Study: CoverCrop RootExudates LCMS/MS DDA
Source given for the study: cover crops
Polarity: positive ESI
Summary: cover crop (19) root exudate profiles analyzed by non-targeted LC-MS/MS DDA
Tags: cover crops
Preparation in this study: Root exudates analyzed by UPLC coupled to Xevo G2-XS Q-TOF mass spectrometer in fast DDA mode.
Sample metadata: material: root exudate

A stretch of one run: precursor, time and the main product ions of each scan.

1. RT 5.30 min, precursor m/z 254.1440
strong (>30%): 109.0656 137.0604
medium (5-30%): 79.0553 81.0701 83.0862 84.0845 100.1175 126.0914 136.0830 137.0684

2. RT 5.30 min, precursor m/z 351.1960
strong (>30%): 114.0965 149.0246 149.0309 186.0625 207.0773 261.2371 293.1775 311.3236 333.2152 351.1910

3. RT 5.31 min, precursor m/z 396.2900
strong (>30%): 100.1127 378.3149 379.3164
medium (5-30%): 166.1271 196.1667 213.1979 265.2189 265.2314 321.1302 378.2998

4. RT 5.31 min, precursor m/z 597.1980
strong (>30%): 184.0741
medium (5-30%): 501.1248
weak (<5%): 242.1908 267.1844 363.7360 386.1292 480.2485 546.7230 561.3654 569.6524

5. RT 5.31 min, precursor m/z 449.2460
strong (>30%): 102.0681 102.0762 124.0849 129.0524 207.0659 277.0664 280.1302 305.1931 362.0208 431.2543

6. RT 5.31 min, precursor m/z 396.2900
strong (>30%): 378.3125
medium (5-30%): 100.1114 100.1170 114.0895 196.1718 213.1952 265.2289 265.2395 282.2558 379.3187

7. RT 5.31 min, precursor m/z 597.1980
strong (>30%): 184.0734
weak (<5%): 271.1017 314.2232 382.1203 539.1674 539.1834 542.2411 566.2926 579.2844 580.3113

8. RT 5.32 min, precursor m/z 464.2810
strong (>30%): 265.1089
medium (5-30%): 89.0591 133.0865 207.0616 207.0717 251.0954
weak (<5%): 189.0534 235.1424 336.2631 375.1032

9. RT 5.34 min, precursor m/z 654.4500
strong (>30%): 636.4707
medium (5-30%): 114.0951 392.2889 453.3505 523.3845 534.7655 610.3708 622.3131 637.4728 638.4634

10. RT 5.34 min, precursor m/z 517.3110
strong (>30%): 273.0921 437.1808
medium (5-30%): 149.0252 190.0267 207.0650 263.0928 442.0276 474.2224 476.2050 500.1878

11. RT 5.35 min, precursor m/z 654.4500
strong (>30%): 184.0747 228.1622 297.2256 340.2579 359.2768 413.3689 583.7679 636.4573 636.4980 637.4677

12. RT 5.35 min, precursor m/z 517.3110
strong (>30%): 133.0937 149.0265 257.0443 273.0956 368.6811 499.3004 501.1656
medium (5-30%): 149.0199 275.1291 380.7447

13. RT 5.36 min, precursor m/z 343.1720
strong (>30%): 95.0261 113.0721 132.0552 180.1086 193.0717 239.1332 258.2365 258.2645 261.1228 302.0822

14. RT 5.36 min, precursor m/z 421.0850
strong (>30%): 193.0507 207.0623 215.0327 215.0924 229.0503
medium (5-30%): 149.0246 157.0555 207.0742 216.0378 363.1787

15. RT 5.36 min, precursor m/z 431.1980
strong (>30%): 166.0934 172.9966 208.0945 215.0524 247.0685 265.1156 279.1294 283.1082 288.1241 386.0947

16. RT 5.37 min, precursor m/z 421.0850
strong (>30%): 215.0324 229.0469
medium (5-30%): 149.0269 157.0508 171.0425 193.0529 207.0598 207.0702 215.0904 230.0559

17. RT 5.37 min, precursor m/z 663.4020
strong (>30%): 89.0600 133.0835 133.0934
medium (5-30%): 177.1099 177.1214 187.1386 221.1530 239.1462 283.1678 663.4029

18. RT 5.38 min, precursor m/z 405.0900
strong (>30%): 149.0209 247.0592
medium (5-30%): 159.0688 190.0937 205.1462 207.0592 207.0710 265.1046 287.0821 323.2128

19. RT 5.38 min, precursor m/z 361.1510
strong (>30%): 262.1444 262.1545 280.1515
medium (5-30%): 136.0739 154.0800 154.0889 154.0972 265.0490 321.1681 361.1463

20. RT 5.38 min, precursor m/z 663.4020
strong (>30%): 89.0574 133.0848 177.1111 177.1196
medium (5-30%): 133.0935 207.0712 217.1510 283.1716 371.2325 647.4152

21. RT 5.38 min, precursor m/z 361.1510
strong (>30%): 262.1443 280.1902
medium (5-30%): 154.0842 154.0941 190.1037 236.1656 280.1518 280.1707 280.2012 321.1677

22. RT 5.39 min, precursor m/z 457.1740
strong (>30%): 277.2266 359.2330
medium (5-30%): 227.1361 278.2296 317.0777 318.0762 331.2365 360.2345 375.1280 375.2328

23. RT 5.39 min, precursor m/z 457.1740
strong (>30%): 277.2302 317.0794 359.2333
medium (5-30%): 255.2417 278.2211 360.2323 375.1104 375.1265 375.2350 439.2027

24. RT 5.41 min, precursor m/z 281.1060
strong (>30%): 199.1000
medium (5-30%): 70.0729 83.0589 119.0857 136.0625 147.1152 169.1095 199.1166 250.0959 263.1474

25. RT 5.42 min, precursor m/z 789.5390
strong (>30%): 789.5453
weak (<5%): 403.0956 624.6299

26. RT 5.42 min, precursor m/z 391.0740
strong (>30%): 149.0233 207.0667 229.0460
medium (5-30%): 112.1089 112.1148 114.0914 171.0031 171.0118 190.1519 209.1780

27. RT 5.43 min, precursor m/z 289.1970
strong (>30%): 125.0715 190.1238 207.1504
medium (5-30%): 126.0750 208.1336 208.1471 208.1571 262.1946
weak (<5%): 120.0831 191.1281

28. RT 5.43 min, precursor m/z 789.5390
strong (>30%): 789.5437
medium (5-30%): 789.4460

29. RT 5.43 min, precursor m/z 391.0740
strong (>30%): 112.1135 114.0961 149.0219 171.0039 207.0679 229.0440 229.0528 229.0622 271.1317 350.1859

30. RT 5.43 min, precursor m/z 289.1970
strong (>30%): 125.0724 190.1232 207.1494 207.1584
medium (5-30%): 191.1273 192.1424 208.1315 208.1523 208.1588 259.1450

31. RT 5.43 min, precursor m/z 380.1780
strong (>30%): 149.0234
medium (5-30%): 167.1272 193.1245 196.1076 199.1176 207.0683 216.1476 252.1600 253.1631 380.1815

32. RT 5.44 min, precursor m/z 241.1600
strong (>30%): 98.0975 116.1068
medium (5-30%): 79.0529 79.0609 81.0701 159.0207
weak (<5%): 65.0384 82.0755 226.1613 227.1667

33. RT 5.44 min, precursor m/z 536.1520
strong (>30%): 265.1085
medium (5-30%): 266.1081 272.0787 331.0817 362.1180 479.1530
weak (<5%): 207.0637 290.1910 362.1296 518.1714

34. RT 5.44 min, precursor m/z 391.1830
strong (>30%): 112.1110 149.0200 149.0309 207.0702 229.0503
medium (5-30%): 114.0918 163.1174 171.0063 374.1980 391.1811

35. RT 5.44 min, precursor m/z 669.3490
strong (>30%): 227.1399 291.0003 355.2242 465.0683 596.0872 617.0925 625.1664 652.3229 660.9659 665.7855

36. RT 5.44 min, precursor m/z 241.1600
strong (>30%): 98.0975 116.1091
medium (5-30%): 81.0699 81.0749 99.1040 116.1010 185.1123 212.1397 214.1722
weak (<5%): 121.0714

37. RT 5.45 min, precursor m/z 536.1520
strong (>30%): 265.1036 265.1150
medium (5-30%): 207.0678 266.1046 272.0725 362.1310 436.3201 462.1795 480.1559 510.1518

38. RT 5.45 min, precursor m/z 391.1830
strong (>30%): 149.0245 171.0032 207.0689 229.0450 229.0554
medium (5-30%): 112.1195 114.0942 175.0346 207.0609 229.0345

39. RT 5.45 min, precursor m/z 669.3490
strong (>30%): 184.0841 207.0648 329.0824 341.2948 355.2815 428.3264 463.1676 535.2806 607.3933 619.2297

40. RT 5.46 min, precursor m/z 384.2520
strong (>30%): 114.0914 248.2173
medium (5-30%): 148.1225 162.1227 166.1285 172.1576 207.0762 209.1668 249.0602 384.2474

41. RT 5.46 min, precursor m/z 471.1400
strong (>30%): 79.0529 129.0511 149.0232 231.1147 277.0666 341.1201 379.1836 384.2126 397.2088 424.2090

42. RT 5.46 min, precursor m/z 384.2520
strong (>30%): 114.0932
medium (5-30%): 148.1210 177.1732 206.1300 209.1671 210.1461 228.1552 266.2108 343.1918 384.2485

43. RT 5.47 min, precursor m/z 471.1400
strong (>30%): 184.1370 207.0547 227.1041 235.0963 277.0755 285.1577 290.1727 332.2844 344.1739 368.1458

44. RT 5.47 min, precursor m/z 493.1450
strong (>30%): 149.0244 175.0596 207.0726 244.1505 257.0958 279.1523 367.1745 449.2485 455.2239 476.1480

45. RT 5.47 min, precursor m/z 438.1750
strong (>30%): 149.0237 207.0667
medium (5-30%): 99.0079 121.0266 157.0497 189.0568 209.1128 236.1223 236.1342 265.1032

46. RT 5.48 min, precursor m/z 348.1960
strong (>30%): 149.0357 166.0632 167.0460
medium (5-30%): 167.0561 237.0913 248.1408 248.1528 266.1248 266.1493 348.1953

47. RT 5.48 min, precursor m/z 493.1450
strong (>30%): 81.0402 102.0666 112.1119 216.0651 265.1033 265.1240 283.1229 313.1069 449.2165 476.1489

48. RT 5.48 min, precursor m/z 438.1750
strong (>30%): 149.0241 157.0480 207.0635 207.0764
medium (5-30%): 99.0112 149.0335 265.1091 265.1252 341.1432 358.1839

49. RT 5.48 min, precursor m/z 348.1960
strong (>30%): 149.0277 149.0406 166.0655 167.0505 167.1098 168.0493 184.0788 248.1371 266.1510 348.1922

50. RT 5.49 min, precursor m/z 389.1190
strong (>30%): 139.0423 149.0262 157.0515 210.1547 215.0921 254.2105 262.1795 307.1682 332.2081 345.1721

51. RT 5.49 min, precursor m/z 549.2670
strong (>30%): 287.1180 333.0363 437.2027 449.3515 469.1833 498.8918 516.2775 516.3075 516.7834 532.3281

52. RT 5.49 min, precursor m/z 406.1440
strong (>30%): 215.0918
medium (5-30%): 157.0497 158.0546 160.0622 189.1333 215.1062 216.1024 307.1268 307.1397 322.2116

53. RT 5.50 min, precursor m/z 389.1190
strong (>30%): 157.0483 207.0692 215.0914 216.0941 254.2084 331.2062
medium (5-30%): 87.0404 102.0542 317.1849 331.2185

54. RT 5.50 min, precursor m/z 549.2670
strong (>30%): 209.1026 436.3044 436.3333 468.2240 516.2825 516.7867 526.2629
medium (5-30%): 252.1241 403.3334 448.1953

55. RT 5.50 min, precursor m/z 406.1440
strong (>30%): 215.0909
medium (5-30%): 157.0497 157.0582 187.0919 216.0957 229.0720 307.1227 307.1393 323.2091 351.2148

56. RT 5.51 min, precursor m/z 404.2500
strong (>30%): 322.2023
medium (5-30%): 304.1900 323.2055
weak (<5%): 79.0535 215.0945 305.2047 317.1967 323.2177 386.2610 404.2461

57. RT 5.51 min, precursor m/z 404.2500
strong (>30%): 322.2027
medium (5-30%): 287.1986 304.1834 304.1936 323.2020
weak (<5%): 149.0313 157.0499 180.0375 215.0977 337.6888

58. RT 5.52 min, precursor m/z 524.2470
strong (>30%): 207.0612 229.0531 265.1058 392.1988 422.1554 489.2982 491.7276 507.3311
medium (5-30%): 89.0634 399.1664

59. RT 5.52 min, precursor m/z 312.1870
strong (>30%): 138.0931
medium (5-30%): 83.0910 110.0973 114.0962 128.1071 139.0735 166.0735 170.1172 210.1820 268.1951

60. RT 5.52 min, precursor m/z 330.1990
strong (>30%): 138.0913
medium (5-30%): 100.1144 110.0976 111.0460 111.0801 128.1102 139.0726 139.0959
weak (<5%): 83.0857 156.1050

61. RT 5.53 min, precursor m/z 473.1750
strong (>30%): 157.0490 207.0658 207.0771 229.0693 265.1132
medium (5-30%): 112.1207 149.0240 265.1019 359.1228 392.1638

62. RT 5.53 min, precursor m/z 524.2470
strong (>30%): 149.0285 207.0611 229.0469 234.0413 265.1117 269.0985 488.2874 494.7733 494.8227 507.3217

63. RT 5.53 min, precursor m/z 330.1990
strong (>30%): 138.0920
medium (5-30%): 83.0871 100.1117 110.0930 110.0981 139.0747 139.0863 139.1004 210.1820 249.1568

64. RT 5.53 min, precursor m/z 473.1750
strong (>30%): 149.0242 207.0667 229.0690 265.1090
medium (5-30%): 157.0519 189.0569 207.0827 230.0741 247.1017 363.1068

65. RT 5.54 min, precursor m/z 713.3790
strong (>30%): 225.0710 268.1552 353.7811 370.0990 381.1339 394.1826 407.1368 566.3035 651.4840 696.7990

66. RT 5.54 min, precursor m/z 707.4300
strong (>30%): 133.0863 177.1172
medium (5-30%): 89.0586 129.1109 143.1042 161.0811 193.0457 193.0597 410.2135 691.4078

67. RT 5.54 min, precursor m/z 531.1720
strong (>30%): 112.1186 124.0884 146.0677 149.0292 157.0529 231.1305 265.1183 387.2080 468.1720 531.1779

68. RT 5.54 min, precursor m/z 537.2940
strong (>30%): 207.0644 265.1034 265.1158 418.2069 479.1424
medium (5-30%): 124.0908 208.0679 255.9913 310.2538 323.7960

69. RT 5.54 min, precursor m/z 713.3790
strong (>30%): 131.0811 133.0890 371.2296 541.3105 547.2720 584.3813 633.0963 676.6802 678.3027 691.3067

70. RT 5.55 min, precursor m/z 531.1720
strong (>30%): 133.0860 149.0246 234.0854 235.1629 249.1669 265.1135 289.1987 389.1850 441.2341 449.1949

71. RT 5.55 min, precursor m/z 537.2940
strong (>30%): 207.0638 265.1151
medium (5-30%): 190.0568 207.0788 265.0997 273.0904 362.1184 398.0926 444.1930 478.3035

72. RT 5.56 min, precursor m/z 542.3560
strong (>30%): 114.0910 210.1592 228.1593 266.2178 341.2456 393.2739 397.3226 411.2879 524.3670 524.3844

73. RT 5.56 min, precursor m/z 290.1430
strong (>30%): 109.0409
medium (5-30%): 109.0492 126.0655 171.1210 174.0714 201.0075 208.1294 208.1721 250.1482 273.1361

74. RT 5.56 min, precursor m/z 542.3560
strong (>30%): 114.0939 210.1494 228.1608 341.2447 393.2824 411.2873 524.3728
medium (5-30%): 227.1767 266.2076 525.3711

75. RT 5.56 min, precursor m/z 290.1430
strong (>30%): 109.0369 109.0438 126.0714 208.1434
medium (5-30%): 91.0523 100.0476 154.0815 159.1218 161.1367 208.1305

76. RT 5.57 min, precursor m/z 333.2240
strong (>30%): 151.0870 169.0980 251.1767
medium (5-30%): 123.0923 152.0898 233.1607 252.1732 252.1845
weak (<5%): 107.0626 259.1060

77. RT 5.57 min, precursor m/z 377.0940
strong (>30%): 149.0247 207.0634 229.0474
medium (5-30%): 104.0473 114.0971 137.0682 171.0068 197.0511 229.0584 319.1313

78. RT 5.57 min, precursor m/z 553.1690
strong (>30%): 149.0312 207.0692 258.1814 265.1160 299.1082 330.1497 342.2487 366.7172 370.0244 513.2131

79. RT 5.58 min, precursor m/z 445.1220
strong (>30%): 255.1667 255.1773 335.1349 337.2466 387.1943 387.2095 436.7781
medium (5-30%): 180.1417 256.1723 263.1017

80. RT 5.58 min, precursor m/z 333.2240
strong (>30%): 151.0870 169.0987 251.1760
medium (5-30%): 123.0883 123.0972 233.1660 252.1761
weak (<5%): 152.0850 226.0551 333.2217

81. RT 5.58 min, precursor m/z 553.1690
strong (>30%): 77.0480 124.0763 184.0674 184.0757 207.0670 221.1471 232.0773 265.1222 317.1167 319.1511

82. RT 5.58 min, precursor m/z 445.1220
strong (>30%): 114.0875 147.0859 149.0206 225.1252 255.1710 303.2371 337.2542 364.1699 387.1889 387.2087

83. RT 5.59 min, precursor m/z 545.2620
strong (>30%): 185.0890 275.0960 324.2636 333.0753 337.1365 341.1671 424.1482 436.8175 446.1546 502.2433

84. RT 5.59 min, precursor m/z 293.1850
strong (>30%): 84.0517 105.0685 115.0668 123.0525 145.1081 176.1086 194.1150 194.1213 211.1468 293.1854

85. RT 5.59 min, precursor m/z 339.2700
strong (>30%): 222.1868 240.1977
medium (5-30%): 81.0689 109.1041 134.0962 194.1955 222.2009 241.2049 257.0973 304.2579

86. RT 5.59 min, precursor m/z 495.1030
strong (>30%): 166.1274 207.0699 233.0855 252.2007 296.2112 317.0283 318.0338 347.1655 392.2216 413.3395

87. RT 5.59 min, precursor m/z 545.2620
strong (>30%): 103.0419 123.1257 191.1055 206.0869 207.0618 327.2281 336.1953 356.1440 516.7916 524.7670

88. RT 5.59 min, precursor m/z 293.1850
strong (>30%): 95.0530 95.0879 98.1051 194.1157 194.1259 211.1476 252.0881 275.2065 275.2177
medium (5-30%): 102.0537

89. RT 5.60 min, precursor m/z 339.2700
strong (>30%): 222.1870
medium (5-30%): 119.0587 133.0715 168.0951 223.1849 240.1951 257.1361 257.2157 257.2295 258.1637

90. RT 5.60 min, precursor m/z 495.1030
strong (>30%): 114.0994 265.1073 286.1858 319.1269 361.3107 413.2066 419.0570 474.3032 477.2388 478.2489

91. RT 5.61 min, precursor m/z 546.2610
strong (>30%): 207.0618 323.0356 361.1142 377.2243 430.0943 443.0815 474.2429 490.1856 503.2637 537.6783

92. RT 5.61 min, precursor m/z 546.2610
strong (>30%): 207.0621 237.1450 337.2314 381.2843 433.2100 447.1281 461.2677 466.2562 474.8093 517.2937

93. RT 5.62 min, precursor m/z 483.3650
strong (>30%): 265.2303 266.2097 283.2379 283.2477 284.2174 284.2318 300.2688 448.3618
medium (5-30%): 282.2601 284.2533

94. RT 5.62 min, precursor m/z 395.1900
strong (>30%): 89.0581 239.1007 285.1755 313.2124 320.6646 349.1836 373.1978 373.2118 393.2127
medium (5-30%): 351.1998

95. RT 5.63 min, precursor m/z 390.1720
strong (>30%): 114.0938 145.0663 157.0790 204.1391 217.0899 229.0463 315.1760 349.1477 349.1617 373.2484

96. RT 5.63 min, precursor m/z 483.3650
strong (>30%): 266.2097 283.2405 284.2290
medium (5-30%): 265.2209 265.2380 266.2251 282.2578 300.2679 448.3541 466.3694

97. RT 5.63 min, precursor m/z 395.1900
strong (>30%): 89.0608 133.0974 171.0618 196.0958 315.1626 342.6778 349.1929 373.1935 377.1930 393.2115

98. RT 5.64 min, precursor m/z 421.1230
strong (>30%): 149.0241 189.0567 207.0691 277.0708
medium (5-30%): 207.0599 247.1007 248.1060 265.1073 277.0862 335.1125

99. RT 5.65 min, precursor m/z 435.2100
strong (>30%): 124.0847 125.0969 220.1502 281.1657 333.2166 349.1333 353.2272 373.1764 413.2192 414.1133

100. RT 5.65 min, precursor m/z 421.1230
strong (>30%): 149.0240 189.0576 207.0655 247.1002 277.0721
medium (5-30%): 133.0316 150.0271 191.0718 278.0712 335.1123
